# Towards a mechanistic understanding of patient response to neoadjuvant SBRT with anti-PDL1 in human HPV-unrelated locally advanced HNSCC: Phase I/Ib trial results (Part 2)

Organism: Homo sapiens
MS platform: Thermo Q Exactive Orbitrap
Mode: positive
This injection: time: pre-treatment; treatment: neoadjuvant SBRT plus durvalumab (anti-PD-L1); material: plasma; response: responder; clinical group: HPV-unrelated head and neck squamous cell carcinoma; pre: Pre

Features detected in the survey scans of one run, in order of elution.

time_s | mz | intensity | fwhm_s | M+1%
160 | 118.086 | 4.5e4 | 60 | -
160 | 399.307 | 2.8e4 | 6 | -
160 | 82.945 | 2.7e4 | 28 | -
160 | 121.974 | 2.6e4 | 25 | -
160 | 341.266 | 1.5e4 | 2 | -
160 | 336.310 | 1.3e4 | 2 | -
160 | 216.981 | 1.2e4 | 36 | -
160 | 123.971 | 1.1e4 | 12 | -
160 | 157.988 | 6.4e3 | 43 | -
160 | 96.922 | 6.1e3 | 7 | -
160 | 79.990 | 6.0e3 | 9 | -
160 | 319.284 | 5.9e3 | 2 | -
160 | 835.663 | 5.2e3 | 7 | -
160 | 122.924 | 4.6e3 | 4 | -
160 | 790.621 | 4.4e3 | 10 | -
160 | 784.076 | 4.1e3 | 12 | -
160 | 723.541 | 3.7e3 | 14 | -
160 | 228.232 | 3.6e3 | 2 | -
160 | 94.065 | 3.4e3 | 6 | -
160 | 162.907 | 3.3e3 | 13 | -
160 | 297.240 | 3.1e3 | 4 | -
160 | 820.075 | 2.9e3 | 13 | -
160 | 864.521 | 2.9e3 | 5 | -
160 | 216.923 | 2.6e3 | 13 | -
160 | 378.329 | 2.5e3 | 9 | -
160 | 614.776 | 2.5e3 | 6 | -
160 | 130.086 | 2.5e3 | 11 | -
160 | 480.308 | 2.3e3 | 4 | -
160 | 839.512 | 2.2e3 | 7 | -
160 | 102.055 | 2.2e3 | 7 | -
160 | 306.300 | 2.2e3 | 4 | -
160 | 673.527 | 2.1e3 | 4 | -
160 | 145.128 | 2.1e3 | 4 | -
161 | 81.045 | 7.3e4 | 2 | -
161 | 140.082 | 6.7e4 | 2 | -
161 | 113.071 | 5.9e4 | 2 | -
161 | 179.093 | 1.5e4 | 3 | -
161 | 85.084 | 8.2e3 | 15 | -
161 | 91.006 | 3.8e3 | 16 | -
161 | 334.303 | 3.0e3 | 7 | -
161 | 109.076 | 2.6e3 | 10 | -
161 | 143.118 | 1.9e3 | 9 | -
161 | 87.055 | 1.7e3 | 5 | -
161 | 84.064 | 7.8e4 | 38 | -
161 | 132.531 | 2.5e4 | 41 | -
161 | 544.339 | 2.3e4 | 5 | 36
161 | 104.107 | 1.9e4 | 3 | -
161 | 570.457 | 7.3e3 | 10 | -
161 | 90.507 | 7.2e3 | 13 | -
161 | 133.530 | 3.7e3 | 24 | -
161 | 140.904 | 2.9e3 | 10 | -
161 | 250.177 | 2.5e3 | 8 | -
161 | 163.001 | 2.1e3 | 7 | -
161 | 151.097 | 2.1e3 | 9 | -
161 | 742.536 | 2.0e3 | 6 | -
161 | 440.384 | 1.8e3 | 3 | -
162 | 526.430 | 1.3e4 | 7 | 28
162 | 368.388 | 1.3e4 | 6 | 16
162 | 494.323 | 6.6e3 | 4 | -
162 | 311.255 | 6.5e3 | 7 | -
162 | 111.522 | 6.3e3 | 16 | -
162 | 566.321 | 6.1e3 | 5 | 59
162 | 733.557 | 5.6e3 | 8 | -
162 | 793.557 | 5.3e3 | 20 | -
162 | 175.954 | 4.9e3 | 31 | -
162 | 203.933 | 3.6e3 | 11 | -
162 | 112.519 | 3.1e3 | 5 | -
162 | 531.386 | 3.0e3 | 8 | -
162 | 142.123 | 2.0e3 | 3 | -
162 | 174.128 | 1.7e3 | 11 | -
162 | 422.383 | 1.6e3 | 3 | -
163 | 223.988 | 2.5e4 | 39 | -
163 | 482.404 | 1.7e4 | 7 | 28
163 | 590.321 | 9.6e3 | 4 | 31
163 | 300.289 | 8.4e3 | 2 | -
163 | 807.068 | 5.2e3 | 3 | -
163 | 176.953 | 4.4e3 | 14 | -
163 | 753.589 | 3.7e3 | 10 | -
163 | 140.996 | 3.6e3 | 14 | -
163 | 98.984 | 2.8e3 | 21 | -
163 | 91.504 | 2.7e3 | 31 | -
163 | 333.334 | 2.0e3 | 4 | -
163 | 248.169 | 2.0e3 | 4 | -
163 | 568.339 | 3.3e4 | 4 | 35
163 | 797.588 | 5.1e3 | 7 | 64
163 | 774.540 | 4.6e3 | 16 | 54
163 | 400.311 | 4.6e3 | 8 | -
163 | 838.509 | 4.5e3 | 11 | -
163 | 809.083 | 3.7e3 | 5 | -
163 | 254.247 | 3.0e3 | 3 | -
163 | 733.613 | 2.8e3 | 10 | -
163 | 421.352 | 2.7e3 | 8 | -
163 | 285.334 | 2.1e3 | 6 | -
163 | 821.587 | 2.1e3 | 4 | -
163 | 380.256 | 1.8e3 | 6 | -
163 | 252.196 | 1.3e3 | 5 | -
164 | 758.569 | 2.6e5 | 23 | 48
164 | 786.600 | 2.1e5 | 23 | 47
164 | 760.584 | 1.8e5 | 18 | 44
164 | 703.574 | 1.6e5 | 24 | 46
